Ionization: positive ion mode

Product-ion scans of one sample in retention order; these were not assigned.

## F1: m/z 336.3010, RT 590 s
- s over 25%: 72.0475 77.0382 79.0607 81.0756 91.0602 93.0762 95.0916 100.0773 105.0732 109.0607 109.1038 128.1113 147.1212 165.1360
- m 5 to 25%: 67.0573 93.1020 95.0562 97.1062 107.0902 109.0670 109.0726 111.0904 119.0879 135.1197 156.1414 159.1135 166.1371 175.1634 182.1110 182.1620 183.1231 193.1646 194.1695 204.1915 238.2211 291.2489

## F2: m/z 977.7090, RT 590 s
- s over 25%: 537.5017 538.5057
- m 5 to 25%: 95.0893 154.1291 441.2110
- w up to 5%: 81.0735 97.1072 109.1050 223.1868 239.2441 423.2052 442.2206

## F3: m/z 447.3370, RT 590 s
- s over 25%: 79.0578 91.0579 93.0737 95.0903 105.0740 107.0897 119.0900 131.0915 133.1065 143.0894 145.1063 147.1226 155.0892 157.1050 159.1226 169.1065 171.1219 183.1223 185.1395 197.1376
- m 5 to 25%: 117.0736 121.1060 128.0675 129.0735 135.1234 142.0817 161.1378 173.1384 181.1052 195.1225 199.1521 209.1398 211.1544 223.1552 265.2010 447.3371

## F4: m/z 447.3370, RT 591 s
- s over 25%: 91.0583 93.0742 95.0892 105.0744 107.0896 117.0735 119.0901 129.0752 131.0893 133.1062 143.0917 145.1062 147.1226 157.1059 159.1219 169.1059 171.1233 183.1235 185.1379 195.1242 197.1364 209.1413
- m 5 to 25%: 77.0416 79.0590 109.1060 121.1054 142.0809 144.0959 146.1091 155.0903 161.1375 173.1377 181.1082 187.1551 211.1564 237.1726

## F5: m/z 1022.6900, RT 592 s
- s over 25%: 199.1863 227.1815 324.2248 342.2221 437.3095 455.3114 568.4047
- m 5 to 25%: 86.1006 201.1296 228.1905 229.1271 245.1933 269.1921 283.2107 285.1508 295.2530 296.2013 296.2369 311.2014 314.2194 325.2293 340.2685 343.2258 360.2239 391.3019 409.2983 410.2798 427.3197 438.3145 457.2599 473.3078 540.3932 550.3958 699.4783 700.4969 796.5297

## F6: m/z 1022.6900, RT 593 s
- s over 25%: 86.1004 199.1873 227.1832 229.1249 324.2234 342.2208 455.3078 568.4050
- m 5 to 25%: 201.1288 228.1880 245.1928 267.2516 269.1933 283.2085 285.1508 295.2429 296.2253 297.1893 325.2276 340.2691 343.2285 343.2432 360.2229 409.3016 410.2772 427.3044 437.3026 437.3238 456.3284 523.3828 540.4142 550.3887 569.4113 586.4010 587.4138 699.4803

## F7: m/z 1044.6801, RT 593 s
- s over 25%: 1044.6808
- m 5 to 25%: 721.4638 800.4984 931.5903
- w up to 5%: 379.2790 405.2923 477.2789 495.2896 608.3742 609.3788 657.4680 702.4918 722.4650 723.4643 728.5083 729.5178 801.4998 818.5083 819.5153 932.5904 972.6870

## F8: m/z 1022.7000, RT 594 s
- s over 25%: 199.1870 227.1826 324.2262 342.2236 437.3130 455.3089
- m 5 to 25%: 84.0474 86.1008 102.0558 201.1310 229.1261 245.1944 267.2523 283.2113 285.1535 296.2110 297.1899 314.2222 325.2324 340.2681 343.2141 343.2449 360.2229 409.2967 410.2771 419.3106 427.3002 456.3156 473.3076 540.4049 550.3941 568.4031 569.4193 681.4861 699.4769 700.4796

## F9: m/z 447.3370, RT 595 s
- s over 25%: 81.0754 91.0582 93.0743 95.0894 105.0742 107.0900 119.0901 131.0907 133.1056 143.0923 145.1066 147.1212 155.0914 157.1070 159.1217 169.1054 171.1228 183.1222 185.1396 197.1401 199.1540 209.1377 211.1551
- m 5 to 25%: 77.0432 79.0588 117.0738 121.1046 129.0727 130.0810 134.1087 135.1192 146.1093 173.1386 195.1231 223.1563 237.1725

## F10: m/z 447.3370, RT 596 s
- s over 25%: 91.0589 93.0744 95.0897 105.0745 107.0891 117.0744 119.0895 121.1054 131.0893 133.1072 143.0907 145.1048 147.1208 155.0897 157.1061 159.1228 169.1049 171.1228 183.1239 185.1394 197.1386
- m 5 to 25%: 77.0435 79.0592 81.0744 109.1060 129.0736 135.1217 142.0813 173.1383 195.1228 199.1532 209.1391 211.1563 221.1314 223.1549 225.1698

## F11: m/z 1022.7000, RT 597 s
- s over 25%: 199.1873 227.1826 324.2255 342.2214 455.3114 568.4070
- m 5 to 25%: 86.1004 132.1065 154.1659 201.1293 229.1273 243.1386 245.1964 267.2528 283.2132 296.2055 297.2027 311.2026 314.2369 343.2174 360.2213 391.3029 409.3017 410.3013 427.3224 437.3048 438.3121 456.3143 540.3929 550.3998 569.4141 681.4911 699.4792 796.5276
- w up to 5%: 269.1911 653.4972

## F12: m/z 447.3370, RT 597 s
- s over 25%: 91.0585 93.0732 95.0899 105.0741 107.0897 119.0904 121.1070 131.0912 133.1060 143.0895 145.1063 147.1225 155.0907 157.1055 159.1220 171.1242 183.1227 185.1382 197.1391 209.1393 211.1552
- m 5 to 25%: 77.0440 79.0596 81.0719 117.0747 129.0756 146.1101 161.1404 169.1064 173.1410 181.1088 182.1134 195.1239 199.1551 223.1541 235.1543

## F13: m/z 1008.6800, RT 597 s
- s over 25%: 86.1007 199.1876 201.1285 227.1825 229.1257 245.1922 300.1649 342.2220 352.2581 367.2441 370.2677 413.2512 465.3445 483.3606 657.4326
- m 5 to 25%: 130.0541 228.1836 240.2410 283.2069 298.2211 324.2286 325.1792 353.2594 360.2207 368.2341 371.2733 385.2520 395.2428 441.2850 455.3077 498.3450 526.3378 544.3497 596.4416 639.4242 667.4738

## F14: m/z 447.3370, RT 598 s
- s over 25%: 81.0732 91.0569 93.0736 95.0907 105.0749 107.0897 117.0766 119.0898 131.0911 133.1064 143.0908 145.1059 147.1219 155.0905 157.1060 159.1229 169.1077 171.1241 183.1247 185.1359 195.1225 197.1380 199.1555 211.1557 390.0863
- m 5 to 25%: 79.0581 109.1048 121.1055 135.1207 173.1400 187.1550 209.1405 213.1710 223.1545 225.1699 447.3380

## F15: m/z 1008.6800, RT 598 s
- s over 25%: 86.1011 199.1874 201.1283 227.1829 229.1256 245.1932 283.2102 300.1644 352.2585 367.2468 370.2701 413.2521 465.3438 483.3556 657.4380
- m 5 to 25%: 84.0489 130.0564 228.1857 240.2423 243.1441 254.1570 298.2215 324.2607 342.2144 342.2736 353.2594 368.2352 395.2384 414.2525 466.3528 481.3192 498.3401 526.3336 568.4490 596.4384 658.4366

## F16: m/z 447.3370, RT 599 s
- s over 25%: 91.0581 93.0746 95.0888 105.0747 107.0908 119.0897 121.1057 129.0742 131.0907 133.1076 143.0908 145.1063 147.1224 157.1076 159.1225 169.1082 171.1248 183.1225 185.1396 197.1397 209.1395
- m 5 to 25%: 81.0737 109.1054 117.0753 135.1205 155.0890 156.0984 173.1394 181.1097 195.1236 199.1570 211.1558 223.1553 239.1878 251.1881 390.0886

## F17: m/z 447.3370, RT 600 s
- s over 25%: 81.0736 91.0586 93.0735 95.0892 105.0737 107.0891 117.0728 119.0910 121.1055 131.0904 133.1065 143.0912 145.1062 147.1219 155.0899 157.1060 159.1231 169.1079 171.1220 183.1232 185.1394 195.1230 197.1405 211.1559 223.1554 390.0862
- m 5 to 25%: 79.0568 109.1073 129.0747 135.1215 142.0819 173.1386 199.1545 209.1406 305.9917 447.3336

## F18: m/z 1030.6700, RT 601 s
- s over 25%: 1030.6606
- m 5 to 25%: 679.4129 786.4774 917.5743
- w up to 5%: 363.2441 435.2306 453.2393 566.3273 567.3341 643.4495 680.4169 689.4603 714.4879 715.4937 787.4811 804.4867 805.4964 918.5782 919.5827 958.6718 959.6809

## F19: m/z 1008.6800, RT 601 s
- s over 25%: 86.1007 199.1870 201.1283 227.1815 229.1250 245.1939 300.1624 352.2577 367.2444 370.2693 413.2505 465.3457 483.3547 657.4332
- m 5 to 25%: 84.0483 130.0546 240.2377 254.1588 283.2092 298.2207 311.2078 324.2583 342.2146 342.2733 353.2608 368.2359 371.2673 385.2518 395.2407 414.2558 455.3566 498.3434 526.3387 568.4346 578.4276 596.4371

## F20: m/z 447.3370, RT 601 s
- s over 25%: 91.0579 93.0735 95.0892 105.0740 107.0897 117.0742 119.0898 121.1059 129.0748 131.0911 133.1060 143.0905 145.1061 147.1224 157.1073 159.1230 171.1249 183.1226 185.1374 197.1421 390.0872
- m 5 to 25%: 77.0421 79.0585 81.0742 155.0928 169.1070 173.1389 187.1550 195.1255 199.1537 211.1545 223.1555 292.9845 305.9876 391.0830 406.1182

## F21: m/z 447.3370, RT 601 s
- s over 25%: 91.0583 93.0744 95.0898 105.0748 107.0904 119.0899 131.0891 133.1062 143.0913 145.1062 147.1229 155.0911 157.1060 159.1208 169.1060 171.1233 183.1246 185.1383 197.1384 199.1547 211.1511 292.9812 305.9915 390.0886
- m 5 to 25%: 81.0735 109.1055 117.0746 129.0748 173.1405 181.1069 195.1234 209.1386 213.1701 225.1688 237.1730 334.0245

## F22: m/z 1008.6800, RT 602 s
- s over 25%: 86.1002 199.1869 201.1283 227.1826 300.1637 352.2578 367.2437 370.2687 413.2502 465.3448 483.3542 657.4327
- m 5 to 25%: 84.0484 130.0539 183.1186 185.1330 229.1256 240.2407 243.1399 245.1935 283.2112 298.2207 334.2444 342.2112 360.2176 368.2355 385.2544 395.2396 414.2535 481.3139 484.3619 498.3416 526.3372 578.4310 596.4399 658.4369

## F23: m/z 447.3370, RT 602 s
- s over 25%: 91.0576 93.0737 105.0746 107.0894 119.0911 131.0902 133.1074 143.0904 145.1059 157.1055 159.1227 171.1231 183.1236 185.1374 197.1396 292.9832 305.9931 390.0870
- m 5 to 25%: 81.0736 95.0892 117.0754 121.1059 147.1218 155.0917 169.1083 173.1392 181.1080 195.1223 199.1545 209.1394 211.1557 252.9560 334.0238 391.0885 406.1169 413.1580

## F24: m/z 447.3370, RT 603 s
- s over 25%: 93.0741 105.0748 131.0896 133.1062 143.0906 145.1066 157.1069 159.1222 171.1227 183.1225 185.1383 292.9838 305.9919 390.0873
- m 5 to 25%: 77.0415 79.0598 91.0587 95.0899 107.0911 117.0728 119.0901 121.1056 129.0743 135.1200 147.1218 155.0909 169.1053 173.1388 195.1241 197.1388 209.1380 293.9863 334.0242 348.0374 391.0883 406.1185

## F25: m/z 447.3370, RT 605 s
- s over 25%: 91.0584 93.0732 95.0878 105.0747 107.0900 119.0898 129.0732 131.0912 133.1054 143.0896 145.1063 157.1078 159.1210 169.1067 171.1234 173.1381 183.1228 185.1376 197.1395 199.1558 292.9822 305.9891 390.0856
- m 5 to 25%: 79.0592 81.0741 117.0742 121.1054 144.0956 147.1234 155.0899 195.1232 211.1543 334.0278 348.0384 391.0910 406.1167

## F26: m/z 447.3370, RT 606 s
- s over 25%: 79.0576 91.0579 93.0744 95.0893 105.0747 107.0902 117.0743 119.0897 131.0907 133.1065 143.0912 145.1067 147.1223 155.0921 157.1067 159.1216 169.1073 171.1228 173.1367 183.1243 185.1388 195.1247 197.1404 209.1392 237.1710 390.0868
- m 5 to 25%: 121.1057 129.0727 141.0742 181.1052 221.1418 223.1557 225.1681 292.9835 406.1200 447.3373

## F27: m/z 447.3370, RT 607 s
- s over 25%: 119.0910 128.0665 129.0747 131.0906 133.1061 143.0901 145.1069 147.1203 155.0896 157.1074 159.1198 169.1064 171.1213 173.1382 181.1049 183.1220 185.1390 195.1213 197.1364 209.1385 223.1522
- m 5 to 25%: 105.0732 115.0584 117.0743 121.1057 141.0724 146.1111 156.0979 182.1114 187.1542 199.1548 211.1548 225.1676 235.1582 390.0827 447.3398

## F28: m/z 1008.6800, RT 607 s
- s over 25%: 86.1009 199.1861 201.1297 227.1807 229.1239 324.2226 328.1944 342.2311 413.2605 437.3080 441.2848 455.3175 568.4125
- m 5 to 25%: 130.0554 132.1050 185.1731 228.1880 243.1423 245.1941 283.2127 300.1667 325.2278 326.2462 343.2324 352.2557 370.2664 395.2738 442.2833 456.3351 465.3503 483.3601 526.3589 550.3894 554.3886 685.4573 895.6100

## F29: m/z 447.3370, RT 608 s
- s over 25%: 119.0903 128.0664 129.0735 131.0906 133.1063 143.0899 145.1059 147.1196 155.0897 157.1058 159.1226 169.1061 171.1221 183.1223 185.1373 195.1209 197.1374 199.1534 209.1392 211.1566
- m 5 to 25%: 105.0745 117.0744 121.1042 135.1210 141.0749 161.1383 173.1372 181.1066 182.1131 187.1566 213.1696 225.1700 237.1698 239.1814 251.1865 253.2016

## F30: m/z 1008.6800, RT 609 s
- s over 25%: 86.1016 199.1850 201.1304 227.1823 229.1277 296.2070 324.2244 328.1945 342.2320 437.3067 441.2847 455.3181 568.4062
- m 5 to 25%: 132.1017 212.2096 213.1666 243.1377 245.1958 279.1603 281.2290 283.2104 295.2475 311.2026 342.2079 343.2357 360.2239 395.2755 413.2852 456.3308 459.2866 525.3047 540.4055 550.3939 554.3641 685.4594 1008.6675

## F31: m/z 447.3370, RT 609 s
- s over 25%: 91.0575 93.0745 95.0891 105.0745 107.0901 117.0729 119.0897 131.0905 133.1055 143.0905 145.1065 147.1225 155.0909 157.1048 159.1212 169.1061 183.1230 185.1381 197.1374
- m 5 to 25%: 81.0732 109.1056 121.1060 129.0731 141.0737 149.1375 161.1359 167.0905 171.1227 173.1387 195.1208 199.1534 209.1391 211.1535 225.1689 237.1698 447.3338

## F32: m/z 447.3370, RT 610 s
- s over 25%: 91.0588 93.0741 95.0900 105.0745 107.0894 117.0743 119.0898 121.1044 129.0739 131.0911 133.1052 143.0903 145.1060 147.1231 157.1069 159.1236 169.1060 171.1231 183.1229 185.1381 197.1385 199.1537
- m 5 to 25%: 81.0735 128.0669 135.1174 141.0742 155.0902 156.0972 167.0931 181.1078 195.1231 209.1380 211.1557 223.1572 251.1884 447.3317

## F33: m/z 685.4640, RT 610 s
- s over 25%: 86.1002 199.1862 201.1304 227.1827
- m 5 to 25%: 72.0805 183.1183 185.1708 187.1132 200.1810 202.1355 213.1656 215.1031 228.1823 229.1251 245.1914 296.2048 297.2034 328.1946 342.2171 373.2814 395.2751 396.2556 441.2835
- w up to 5%: 132.1086 141.1051 154.1635 253.2422 267.2527 295.2439 326.2522 329.1951 356.2366 360.2251 361.2332 410.3210 526.3929

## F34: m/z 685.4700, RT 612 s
- s over 25%: 86.1003 199.1869 201.1299 227.1822
- m 5 to 25%: 72.0829 154.1664 183.1187 185.1716 200.1908 202.1303 215.1086 229.1272 245.1954 253.2336 267.2548 296.2086 328.1974 342.2151 441.2810
- w up to 5%: 87.1033 132.1073 154.1538 155.1218 184.0937 187.1133 213.1681 228.1872 255.1865 282.1927 329.1962 343.2151 390.3025 396.2600 423.2556 442.2759 509.3574

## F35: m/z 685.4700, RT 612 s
- s over 25%: 86.1008 199.1867 201.1308 227.1835
- m 5 to 25%: 154.1648 183.1202 185.1704 200.1922 213.1668 215.1100 228.1915 229.1270 267.2503 296.2111 328.1988 342.2125
- w up to 5%: 87.1048 87.9764 132.1067 155.1239 156.1060 169.1053 186.1739 202.1388 245.1931 253.2362 281.2339 282.1913 295.2450 300.1920 325.1765 368.2568 390.0948 441.2806 442.2836 509.3344

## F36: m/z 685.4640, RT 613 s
- s over 25%: 86.1000 199.1867 201.1293 227.1825
- m 5 to 25%: 154.1655 183.1165 185.1719 200.1881 213.1655 215.1127 228.1862 229.1277 267.2478 295.2433 328.1950 342.2151 395.2753
- w up to 5%: 72.0842 87.1017 132.1074 141.1079 155.1231 202.1338 209.1715 230.1326 245.1979 253.2341 296.2069 326.2582 329.1969 396.2639 413.2782 441.2754 441.2981

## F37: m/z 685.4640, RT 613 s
- s over 25%: 86.1000 199.1876 201.1301 227.1831
- m 5 to 25%: 87.1051 183.1195 185.1690 200.1875 202.1345 213.1679 229.1253 245.1964 267.2510 296.2063 328.1982
- w up to 5%: 140.1472 141.1076 154.1643 212.1035 215.1060 228.1910 253.2403 255.1838 256.1975 281.2299 297.1958 326.2508 329.2032 342.2123 395.2728 396.2638 413.2879 414.2959 441.2762 455.2954

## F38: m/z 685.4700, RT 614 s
- s over 25%: 86.1009 199.1870 201.1297 227.1811
- m 5 to 25%: 154.1665 183.1209 185.1691 200.1916 213.1653 215.1083 228.1831 229.1238 245.1992 267.2528 328.1997 342.2090
- w up to 5%: 72.0846 87.1053 141.1030 155.1720 171.1941 187.1134 202.1432 282.1943 295.2430 296.2068 297.1914 326.2554 338.1895 396.2580 397.2629 441.2737 502.1465 509.3430 554.3716 685.4747

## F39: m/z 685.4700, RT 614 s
- s over 25%: 86.1003 199.1865 201.1300 227.1822
- m 5 to 25%: 154.1640 183.1198 185.1713 200.1902 202.1352 215.1111 228.1905 229.1287 245.1911 267.2534 296.2084 328.2001 342.2130
- w up to 5%: 72.0864 87.1067 132.1065 141.1018 169.0997 213.1709 228.1749 253.2300 268.2589 282.1893 295.2470 311.1571 329.2021 343.2198 395.2727 441.2839

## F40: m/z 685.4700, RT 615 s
- s over 25%: 86.1004 199.1878 201.1300 227.1825
- m 5 to 25%: 72.0825 154.1668 183.1207 185.1733 200.1896 202.1310 213.1684 215.1092 228.1898 229.1263 267.2561 296.2065 328.1972 342.2122 396.2597 441.2883
- w up to 5%: 87.1051 156.1167 184.1235 186.1705 187.1859 245.1882 282.1877 295.2458 296.2528 329.1980 394.3358 395.2730 410.2849 413.2809 442.2927 514.6291
